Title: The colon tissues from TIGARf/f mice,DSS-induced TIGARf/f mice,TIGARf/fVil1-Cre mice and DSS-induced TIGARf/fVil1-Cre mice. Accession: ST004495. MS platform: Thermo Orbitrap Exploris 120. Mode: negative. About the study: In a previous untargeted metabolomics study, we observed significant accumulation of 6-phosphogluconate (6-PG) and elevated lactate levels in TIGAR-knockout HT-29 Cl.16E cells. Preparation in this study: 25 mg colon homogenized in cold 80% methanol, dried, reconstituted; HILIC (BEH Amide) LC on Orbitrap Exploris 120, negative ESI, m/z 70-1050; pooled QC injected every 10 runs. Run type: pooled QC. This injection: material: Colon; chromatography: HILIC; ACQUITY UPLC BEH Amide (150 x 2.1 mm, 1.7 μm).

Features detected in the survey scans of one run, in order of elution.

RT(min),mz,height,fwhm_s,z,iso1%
2.72,91.055,1.2e5,5,-,-
2.72,112.015,1.1e5,8,-,-
2.73,119.017,2.6e5,3,-,-
2.73,144.045,2.2e5,15,1,10
2.74,111.020,2.7e5,9,-,-
2.74,116.972,9.6e4,4,-,-
2.76,141.067,1.9e5,14,1,8
2.76,123.056,8.7e4,9,1,7
2.76,83.025,6.6e4,18,-,-
2.76,141.010,3.3e4,30,-,-
2.77,101.024,1.2e5,10,-,-
2.77,115.040,8.2e4,4,-,-
2.78,75.009,1.6e5,11,-,-
2.79,80.917,9.4e4,2,-,-
2.80,109.016,1.0e5,8,-,-
2.80,106.981,3.2e4,5,-,-
2.81,79.018,5.1e4,51,-,-
2.82,97.041,6.8e4,16,-,-
2.82,101.024,1.4e5,3,-,-
2.82,131.035,1.1e5,18,-,-
2.82,112.016,9.4e4,3,-,-
2.82,80.917,8.4e4,7,-,-
2.82,135.971,7.9e4,10,-,-
2.82,111.031,3.3e4,42,-,-
2.84,156.991,1.3e5,202,-,-
2.84,118.016,9.0e4,4,-,-
2.84,83.014,5.2e4,22,-,-
2.85,73.030,1.7e5,9,-,-
2.85,149.046,3.2e4,17,-,-
2.86,132.868,1.9e5,11,-,-
2.87,101.024,1.4e5,3,1,6
2.89,116.973,1.2e5,10,-,-
2.90,114.028,8.6e4,3,-,-
2.92,132.868,2.1e5,2,-,-
2.92,104.013,5.3e4,10,-,-
2.93,101.024,1.3e5,17,-,-
2.93,109.016,9.6e4,14,-,-
2.93,80.917,7.5e4,3,-,-
2.93,83.025,6.1e4,7,-,-
2.94,92.928,9.3e4,17,-,-
2.94,114.028,7.7e4,7,-,-
2.95,119.947,2.7e5,24,-,-
2.95,86.025,2.6e5,4,-,-
2.95,72.009,7.0e4,5,-,-
2.98,96.020,2.4e5,3,-,-
2.98,118.016,8.6e4,8,-,-
2.99,112.999,1.5e5,8,-,-
2.99,117.929,1.3e5,4,-,-
2.99,80.917,7.9e4,6,-,-
2.99,130.051,4.1e4,13,-,-
3.00,96.020,2.4e5,12,-,-
3.00,86.025,2.7e5,2,-,-
3.00,98.025,6.9e4,8,-,-
3.03,146.025,5.5e4,36,-,-
3.04,132.868,2.3e5,8,-,-
3.05,86.025,3.0e5,12,-,-
3.05,73.030,1.5e5,3,-,-
3.06,75.009,1.3e5,5,-,-
3.06,148.040,1.2e5,22,-,-
3.06,158.061,4.7e4,16,-,-
3.07,93.009,1.0e5,21,-,-
3.08,121.944,1.1e5,14,-,-
3.08,118.016,7.9e4,6,-,-
3.08,104.013,5.0e4,2,-,-
3.08,151.040,4.6e4,20,-,-
3.10,91.055,8.0e4,2,1,10
3.10,83.025,6.4e4,6,-,-
3.10,73.030,1.6e5,10,-,-
3.11,112.015,9.7e4,11,-,-
3.11,104.013,5.0e4,3,-,-
3.12,143.071,8.3e4,7,1,8
3.14,92.928,1.2e5,12,-,-
3.15,119.017,3.0e5,46,-,-
3.15,75.009,1.2e5,8,-,-
3.15,72.993,1.1e5,9,-,-
3.15,98.025,6.9e4,8,-,-
3.16,84.991,1.4e5,4,-,-
3.16,123.902,1.0e5,5,-,-
3.16,159.103,7.0e4,8,-,-
3.17,132.868,2.7e5,7,-,-
3.18,89.024,2.5e5,5,-,-
3.18,121.944,1.2e5,7,-,-
3.18,94.925,7.9e4,4,-,-
3.18,78.919,5.8e4,10,-,-
3.19,143.991,1.6e5,39,1,2
3.19,149.024,1.1e5,12,1,8
3.19,145.041,1.1e5,15,-,-
3.19,123.902,1.1e5,2,-,-
3.19,94.925,8.7e4,26,-,-
3.19,95.025,8.0e4,8,-,-
3.19,83.025,6.6e4,7,-,-
3.19,118.970,5.6e4,53,-,-
3.20,98.025,7.6e4,2,-,-
3.20,112.999,6.3e4,30,-,-
3.21,89.024,2.8e5,8,-,-
3.21,71.014,2.6e5,4,-,-
3.22,116.973,1.5e5,22,-,-
3.22,121.944,1.1e5,2,-,-
3.23,143.991,1.5e5,10,-,-
3.23,92.928,1.2e5,5,-,-
3.23,98.025,7.6e4,8,-,-
3.24,84.991,1.4e5,3,-,-
3.24,94.925,8.7e4,3,-,-
3.24,80.917,6.0e4,3,-,-
3.24,106.029,3.5e4,5,-,-
3.26,117.929,8.6e4,11,-,-
3.27,112.015,9.5e4,17,-,-
3.28,84.991,1.4e5,8,-,-
3.28,83.025,6.1e4,5,-,-
3.28,82.961,5.1e4,4,-,-
3.28,104.013,4.8e4,5,1,7
3.29,79.957,2.7e5,4,1,4
3.29,109.016,9.2e4,19,-,-
3.29,118.016,8.3e4,21,-,-
3.29,72.993,7.9e4,6,-,-
3.29,137.007,4.9e4,3,-,-
3.29,106.029,4.2e4,22,-,-
3.30,96.020,2.4e5,16,-,-
3.30,93.009,1.1e5,20,1,5
3.30,102.010,5.3e4,18,-,-
3.30,127.051,4.1e4,9,1,7
3.31,73.030,2.2e5,5,-,-
3.31,153.982,1.9e5,7,1,2
3.31,144.866,7.7e4,28,-,-
3.31,146.863,4.6e4,29,-,-
3.32,123.902,1.4e5,8,-,-
3.32,95.025,8.7e4,19,-,-
3.33,78.919,4.3e4,4,-,-
3.34,116.973,1.3e5,9,-,-
3.34,75.009,9.8e4,5,-,-
3.35,121.944,1.2e5,5,-,-
3.35,94.925,8.8e4,9,-,-
3.35,98.025,7.2e4,5,-,-
3.35,100.988,6.9e4,3,-,-
3.36,89.024,1.4e5,3,-,-
3.36,92.928,1.3e5,5,-,-
3.37,127.999,4.2e4,9,-,-
3.38,100.988,7.6e4,2,-,-
3.38,104.013,4.1e4,5,-,-
3.39,128.072,8.6e4,5,1,7
3.39,83.025,6.4e4,6,-,-
3.40,140.986,1.3e5,3,-,-
3.40,101.024,4.0e4,18,1,7
3.40,124.972,1.1e5,18,-,-
3.42,123.902,1.6e5,3,-,-
3.42,73.030,1.6e5,4,-,-
3.42,122.978,3.9e4,2,-,-
3.44,123.902,1.7e5,2,-,-
3.44,89.024,1.5e5,4,-,-
3.44,121.944,8.6e4,6,-,-
3.44,83.025,5.9e4,3,-,-
3.46,116.973,7.8e4,5,-,-
3.48,85.029,8.0e4,3,-,-
3.48,112.052,3.6e4,13,-,-
3.49,73.030,1.4e5,3,-,-
3.49,136.892,7.5e4,8,-,-
3.49,134.895,2.2e5,3,-,-
3.49,118.016,7.4e4,5,-,-
3.49,98.025,6.2e4,5,-,-
3.49,145.087,4.7e4,5,1,8
3.49,104.013,4.3e4,3,-,-
3.50,112.015,8.1e4,4,-,-
3.51,93.009,9.6e4,3,-,-
3.52,113.024,4.4e4,15,-,-
3.53,122.979,4.0e4,5,-,-
3.53,134.895,1.8e5,2,-,-
3.53,123.902,1.8e5,5,-,-
3.53,75.009,1.1e5,10,1,3
3.53,95.025,7.0e4,21,-,-
3.54,99.006,5.9e4,3,-,-
3.55,84.991,1.2e5,2,-,-
3.55,116.929,1.7e5,4,-,-
3.56,73.030,1.3e5,4,-,-
3.56,75.009,1.0e5,6,-,-
3.57,104.013,3.8e4,5,-,-
3.58,89.024,1.4e5,4,-,-
3.58,127.051,4.5e4,9,1,7
3.60,118.016,6.6e4,8,1,7
3.60,127.897,3.9e4,4,-,-
3.61,123.902,2.7e5,5,1,1
3.61,93.009,9.0e4,7,-,-
3.62,124.972,1.7e5,5,-,-
3.62,140.986,1.1e5,4,-,-
3.62,155.874,5.2e4,7,-,-
3.62,72.993,4.7e4,5,-,-
3.63,79.957,1.6e5,6,-,-
3.63,85.029,4.6e4,9,-,-
3.63,72.009,4.6e4,4,-,-
3.65,116.929,1.3e5,1,-,-
3.65,89.024,1.5e5,5,-,-
3.66,71.014,6.4e4,12,-,-
3.66,72.009,4.9e4,4,1,3
3.66,146.863,3.8e4,5,-,-
3.67,116.929,1.5e5,2,-,-
3.68,97.041,6.6e4,12,1,5
3.68,144.866,6.4e4,5,-,-
3.69,111.020,1.4e5,9,-,-
3.71,116.929,1.7e5,2,-,-
3.71,136.892,9.9e4,3,-,-
3.72,111.020,1.7e5,6,1,5
3.72,140.986,1.0e5,6,-,-
3.72,72.993,4.7e4,7,-,-
3.73,79.957,2.0e5,4,-,-
3.73,80.002,1.0e5,4,-,-
3.73,75.009,6.0e4,3,-,-
3.73,135.895,4.2e4,4,-,-
3.73,123.975,3.6e4,22,-,-
3.74,118.016,6.8e4,6,-,-
3.74,118.993,3.7e4,15,-,-
3.74,93.009,9.7e4,7,-,-
3.75,89.024,1.4e5,4,-,-
3.75,73.030,1.3e5,5,-,-
3.76,101.061,6.6e4,6,-,-
3.76,83.025,6.0e4,12,-,-
3.76,128.018,4.1e4,3,-,-
3.77,92.025,9.0e4,2,-,-
3.77,143.108,6.9e4,49,-,-
3.78,114.056,8.0e4,4,1,5
3.78,158.046,3.2e4,4,-,-
3.78,98.025,5.8e4,8,-,-
3.78,101.024,3.8e4,6,-,-
3.79,121.016,9.7e4,2,-,-
3.80,124.972,1.8e5,9,-,-
3.80,79.957,1.5e5,9,-,-
3.80,92.025,2.4e5,3,1,4
3.80,136.028,1.0e5,2,1,6
3.80,109.016,8.9e4,28,-,-
3.80,83.025,7.2e4,2,-,-
3.81,96.020,2.3e5,42,-,-
3.81,136.892,1.4e5,2,-,-
3.81,80.002,1.2e5,15,-,-
3.81,101.024,1.1e5,3,1,4
3.81,112.015,8.5e4,33,-,-
3.81,118.016,8.2e4,14,-,-
3.81,129.019,7.5e4,5,-,-
3.81,130.992,6.5e4,3,-,-
3.81,108.032,5.0e4,15,1,4
3.81,104.013,4.9e4,10,1,5
3.81,79.018,4.6e4,17,-,-
3.81,135.895,4.6e4,3,-,-
3.83,116.929,1.7e5,8,-,-
3.83,112.923,9.2e4,2,-,-
3.84,73.030,1.3e5,4,-,-
3.84,118.993,3.2e4,3,-,-
3.85,75.009,6.9e4,6,-,-
3.85,72.993,4.4e4,5,-,-
3.86,129.056,9.4e4,19,-,-
3.86,85.029,7.2e4,5,-,-
3.86,72.009,3.9e4,4,-,-
3.87,83.025,8.2e4,4,-,-
3.88,117.056,3.9e4,9,1,7
3.89,112.923,9.9e4,4,-,-
3.89,111.020,9.2e4,8,-,-
3.90,99.009,2.4e5,2,1,4
3.91,98.025,6.9e4,6,-,-
3.91,71.014,6.6e4,23,-,-
3.92,123.902,2.1e5,9,-,-
3.92,129.019,1.9e5,6,1,7
3.92,73.030,1.2e5,3,-,-
3.92,126.031,3.3e4,76,-,-
3.92,75.009,6.8e4,2,-,-
3.92,72.993,5.5e4,9,-,-
3.92,100.004,4.7e4,4,-,-
3.92,72.009,3.7e4,6,-,-
3.94,116.929,1.7e5,3,-,-
3.94,123.902,2.1e5,2,-,-
3.95,109.016,7.4e4,9,-,-
3.96,95.025,6.9e4,2,-,-
3.98,123.902,2.1e5,4,-,-
3.99,139.897,6.4e4,11,-,-
4.01,89.024,1.7e5,15,-,-
4.01,75.009,7.0e4,3,-,-
4.02,112.923,1.0e5,7,-,-
4.02,111.020,8.9e4,4,-,-
4.02,93.009,8.7e4,15,-,-
4.02,116.929,1.7e5,7,-,-
4.05,73.030,1.2e5,6,-,-
4.05,92.928,3.3e4,8,-,-
4.05,127.897,3.2e4,28,-,-
4.06,83.025,1.0e5,41,-,-
4.07,123.902,2.1e5,3,-,-
4.07,89.024,1.9e5,3,-,-
4.08,112.052,7.0e4,4,-,-
4.08,86.000,6.9e4,3,-,-
4.10,112.015,7.0e4,3,-,-
4.10,157.062,5.0e4,7,-,-
4.11,111.020,9.3e4,8,-,-
4.11,98.025,8.0e4,4,-,-
4.11,104.013,3.8e4,6,-,-
4.11,108.032,3.8e4,2,-,-
4.11,126.031,3.6e4,11,-,-
4.12,123.902,2.2e5,6,-,-
4.12,93.009,8.6e4,9,-,-
4.13,118.993,3.8e4,2,-,-
4.14,73.030,1.2e5,2,-,-
4.15,109.016,7.7e4,6,-,-
4.16,71.014,2.8e5,3,1,4
4.16,112.923,1.1e5,9,-,-
4.16,115.015,4.5e4,2,-,-
4.18,112.052,6.9e4,26,-,-
4.18,118.016,6.5e4,5,-,-
4.18,121.944,4.1e4,4,-,-
4.18,126.031,3.6e4,3,-,-
4.18,73.030,1.2e5,3,-,-
4.18,112.923,1.2e5,4,-,-
4.18,111.020,9.3e4,4,-,-
4.18,112.988,6.7e4,8,1,5
4.19,115.040,4.4e4,10,-,-
4.20,123.902,2.2e5,13,-,-
4.21,71.014,1.4e5,6,-,-
4.21,140.010,3.9e4,1,-,-
4.21,126.031,3.8e4,2,-,-
4.21,72.993,3.4e4,9,-,-
4.21,119.947,1.4e5,21,-,-
4.21,130.992,5.4e4,38,-,-
4.22,114.031,2.0e5,2,1,3
4.22,97.004,1.9e5,2,1,3
4.22,116.929,1.7e5,5,-,-
4.22,99.009,1.2e5,25,-,-
4.22,129.019,6.5e4,18,-,-
4.23,86.000,7.5e4,26,-,-
4.23,121.944,4.7e4,7,-,-
4.23,104.013,3.9e4,4,-,-
4.24,89.024,2.0e5,5,-,-
4.24,80.002,9.3e4,2,-,-
4.24,75.009,8.2e4,9,-,-
4.24,118.016,6.0e4,3,-,-
4.26,93.009,9.0e4,12,-,-
4.26,158.082,5.2e4,3,-,-
4.26,126.031,4.0e4,4,-,-
4.27,75.009,7.9e4,3,-,-
4.27,112.015,7.5e4,13,-,-
4.28,117.021,6.1e4,6,-,-
4.28,104.013,3.6e4,6,-,-
4.28,116.973,3.5e4,12,-,-
4.29,73.030,1.2e5,2,-,-
4.30,125.043,3.9e4,127,-,-
4.30,111.020,8.6e4,2,-,-
4.31,98.025,6.6e4,7,-,-
4.32,89.024,2.2e5,7,-,-
4.32,127.897,3.3e4,7,-,-
4.34,137.987,7.2e4,8,-,-
4.34,101.024,5.4e4,6,-,-
4.34,127.002,4.2e4,3,-,-
4.35,115.040,2.1e5,3,1,6
4.35,111.020,9.5e4,3,-,-
4.35,71.050,3.6e4,3,-,-
4.36,116.929,1.6e5,7,-,-
4.36,94.981,1.2e5,10,-,-
4.36,72.993,3.7e4,5,-,-
4.37,136.892,1.3e5,15,-,-
4.37,106.041,1.1e5,3,-,-
4.37,75.009,8.6e4,5,-,-
4.37,92.025,7.8e4,15,-,-
4.37,119.976,3.3e4,10,-,-
4.37,98.025,8.0e4,9,-,-
4.37,125.043,4.3e4,8,-,-
4.37,116.972,3.7e4,6,-,-
4.38,71.014,1.2e5,7,-,-
4.38,126.031,4.1e4,7,-,-
4.39,104.013,3.8e4,4,-,-
4.40,117.056,2.9e5,2,1,5
4.40,73.030,1.9e5,7,-,-
4.40,112.923,1.2e5,3,-,-
4.41,123.902,2.2e5,2,-,-
4.41,116.929,1.7e5,5,-,-
4.41,92.025,8.5e4,6,-,-
4.41,118.016,6.7e4,12,-,-
4.42,75.009,8.7e4,3,-,-
4.42,106.041,1.7e5,7,1,6
4.43,71.014,1.3e5,6,-,-
4.45,123.902,2.5e5,3,-,-
4.45,89.024,2.4e5,5,-,-
4.45,124.991,1.9e5,2,-,-
4.45,103.040,7.9e4,2,1,5
4.45,104.013,3.9e4,4,-,-
4.47,109.016,8.2e4,18,-,-
4.47,92.928,5.1e4,2,-,-
4.47,135.971,4.4e4,5,-,-
4.47,116.973,3.9e4,6,-,-
4.47,127.897,4.7e4,8,-,-
4.47,94.925,3.5e4,34,-,-
4.48,123.902,3.1e5,3,-,-
4.48,125.900,1.6e5,61,-,-
4.48,73.030,1.3e5,3,-,-
4.48,138.860,6.2e4,20,-,-
4.49,116.929,1.7e5,3,-,-
4.49,100.040,8.9e4,5,1,6
4.49,98.025,8.1e4,3,-,-
4.50,75.009,8.9e4,5,-,-
4.50,93.009,8.2e4,6,-,-
4.51,111.020,9.2e4,9,-,-
4.51,106.981,3.3e4,2,-,-
4.51,89.024,2.7e5,5,-,-
4.51,96.020,2.3e5,4,-,-
4.51,84.991,1.5e5,4,-,-
4.51,112.923,1.2e5,7,-,-
4.51,144.866,1.1e5,3,-,-
4.51,83.025,1.1e5,3,-,-
4.51,109.016,8.6e4,2,-,-
